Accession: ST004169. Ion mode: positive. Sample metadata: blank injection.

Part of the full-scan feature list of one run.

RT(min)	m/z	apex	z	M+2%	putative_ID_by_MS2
12.33	118.086	3.5e6	-	-
12.33	83.061	2.0e6	-	-
12.33	112.087	4.4e5	-	-
12.33	95.061	4.1e5	-	-	C5H7N2+
12.33	130.159	2.2e5	-	-
12.33	124.087	2.2e5	-	-
12.33	104.071	1.9e5	1	-
12.33	117.066	1.7e5	-	-
12.33	89.035	1.6e5	-	-
12.36	81.045	4.4e5	-	-
12.36	102.128	1.3e5	-	-
12.46	130.159	2.5e5	-	-
12.59	88.113	2.0e5	-	-
12.73	117.066	1.6e5	-	-
12.76	88.076	7.9e5	-	-
12.76	89.035	1.4e5	-	-
12.83	122.097	4.6e5	-	-
12.83	95.061	3.9e5	-	-	C5H7N2+
12.87	83.061	2.0e6	-	-
12.90	90.092	8.7e5	-	-
12.90	88.076	7.7e5	-	-
12.90	104.071	1.8e5	-	-
12.90	117.066	1.6e5	-	-
13.03	83.061	1.8e6	-	-
13.07	141.113	2.3e5	-	-
13.10	112.087	5.0e5	-	-
13.10	130.159	2.5e5	-	-
13.10	129.077	1.9e5	-	-	C4H9N4O+
13.13	97.040	3.0e5	-	-
13.13	154.044	2.2e5	-	-
13.20	83.061	1.9e6	1	-
13.20	74.097	6.9e5	-	-
13.20	124.087	2.2e5	-	-
13.20	88.113	2.0e5	-	-
13.20	102.128	1.5e5	-	-
13.24	88.076	8.3e5	-	-
13.24	112.087	5.3e5	-	-
13.30	124.087	2.3e5	-	-
13.41	90.092	8.5e5	-	-
13.41	114.092	6.9e5	-	-
